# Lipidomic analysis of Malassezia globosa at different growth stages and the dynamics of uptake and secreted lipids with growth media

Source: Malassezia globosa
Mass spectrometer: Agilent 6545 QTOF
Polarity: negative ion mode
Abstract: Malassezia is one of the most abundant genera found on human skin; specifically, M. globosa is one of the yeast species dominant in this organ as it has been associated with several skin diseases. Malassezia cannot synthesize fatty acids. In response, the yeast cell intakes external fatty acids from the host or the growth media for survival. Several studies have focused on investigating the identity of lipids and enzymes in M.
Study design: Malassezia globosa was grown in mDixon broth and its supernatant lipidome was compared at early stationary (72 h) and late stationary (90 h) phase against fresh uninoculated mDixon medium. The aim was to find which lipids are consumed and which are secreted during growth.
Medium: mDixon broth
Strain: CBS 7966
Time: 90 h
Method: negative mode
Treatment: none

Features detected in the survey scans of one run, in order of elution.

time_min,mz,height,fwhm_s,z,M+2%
11.00,767.176,1.1e3,9,-,-
11.00,233.029,1.0e3,5,-,-
11.00,160.009,1.3e3,3,-,-
11.02,129.000,1.3e3,3,-,-
11.02,109.041,1.1e3,9,-,-
11.02,161.005,9.2e2,3,-,-
11.02,262.039,1.1e3,2,-,-
11.03,116.929,9.5e2,10,-,-
11.03,123.902,1.9e3,6,-,-
11.03,136.863,9.1e2,3,-,-
11.04,231.012,1.1e3,6,-,-
11.05,1033.911,9.3e2,3,-,-
11.05,173.028,1.1e3,4,-,-
11.05,261.041,1.0e3,3,-,-
11.06,119.026,1.1e3,3,-,-
11.08,262.038,8.8e2,7,-,-
11.08,148.008,9.6e2,6,-,-
11.10,207.011,1.3e3,3,-,-
11.11,955.971,1.8e3,32,-,-
11.12,201.056,9.5e2,4,-,-
11.12,118.996,9.1e2,4,-,-
11.13,129.001,1.2e3,6,-,-
11.13,221.024,1.2e3,7,-,-
11.14,159.021,1.2e3,5,-,-
11.15,231.015,1.0e3,3,-,-
11.15,125.900,1.4e3,8,-,-
11.15,277.017,8.8e2,4,-,-
11.15,220.012,8.6e2,6,-,-
11.16,176.020,1.1e3,3,-,-
11.18,206.014,1.4e3,4,-,-
11.18,161.004,1.3e3,3,-,-
11.20,128.001,1.0e3,2,-,-
11.21,566.444,9.9e2,3,-,-
11.22,116.025,1.4e3,2,-,-
11.23,247.025,1.5e3,7,-,-
11.23,125.899,1.2e3,8,-,-
11.23,104.021,1.3e3,1,-,-
11.23,160.009,9.9e2,4,-,-
11.24,103.002,2.0e3,3,-,-
11.24,112.007,1.6e3,3,-,-
11.24,293.180,1.2e3,2,-,-
11.24,231.012,1.2e3,12,-,-
11.24,247.062,1.1e3,2,-,-
11.25,673.506,1.5e3,2,-,-
11.26,134.894,9.0e2,4,-,-
11.28,217.035,1.0e3,5,-,-
11.28,218.014,1.0e3,8,-,-
11.29,177.016,1.4e3,6,-,-
11.29,532.320,1.0e3,10,-,-
11.33,149.004,1.7e3,5,-,-
11.34,559.330,1.1e3,27,-,-
11.35,246.065,1.3e3,6,-,-
11.36,714.567,1.0e3,2,-,-
11.36,339.328,1.2e3,6,-,-
11.37,112.006,1.5e3,3,-,-
11.38,190.019,1.7e3,3,-,-
11.39,161.005,1.2e3,5,-,-
11.41,168.836,1.4e3,2,-,-
11.41,109.041,9.2e2,4,-,-
11.44,104.997,1.5e3,3,-,-
11.45,231.013,1.3e3,7,-,-
11.46,185.011,8.8e2,6,-,-
11.47,471.382,9.1e2,8,-,-
11.48,174.828,8.8e2,5,-,-
11.49,220.013,9.2e2,3,-,-
11.50,230.014,1.3e3,11,-,-
11.51,107.025,8.7e2,5,-,-
11.51,132.923,1.9e3,3,-,-
11.51,192.015,9.0e2,4,-,-
11.52,219.011,1.1e3,2,-,-
11.53,105.017,1.4e3,4,-,-
11.53,104.001,9.9e2,6,-,-
11.54,577.485,1.2e3,6,-,-
11.54,221.024,1.0e3,5,-,-
11.55,218.015,9.5e2,8,-,-
11.57,160.008,8.7e2,11,-,-
11.59,207.011,1.5e3,8,-,-
11.59,517.323,1.4e3,6,-,-
11.61,127.005,9.2e2,5,-,-
11.61,173.011,1.2e3,3,-,-
11.62,219.011,9.5e2,6,-,-
11.62,339.329,9.2e2,4,-,-
11.62,109.041,8.6e2,14,-,-
11.64,159.021,1.3e3,4,-,-
11.64,202.999,1.2e3,2,-,-
11.64,460.314,1.1e3,2,-,-
11.64,129.003,8.9e2,4,-,-
11.65,193.011,8.9e2,6,-,-
11.66,915.599,1.4e3,2,1,-
11.66,231.013,1.2e3,6,-,-
11.66,337.206,1.0e3,5,-,-
11.67,915.604,1.3e3,6,1,-
11.67,175.874,8.8e2,14,-,-
11.67,546.352,1.2e3,5,-,-
11.69,139.007,1.4e3,3,-,-
11.69,573.361,1.0e3,5,-,-
11.69,473.312,9.2e2,6,-,-
11.70,159.025,1.1e3,5,-,-
11.70,247.060,1.0e3,3,-,-
11.70,589.356,1.2e3,6,-,-
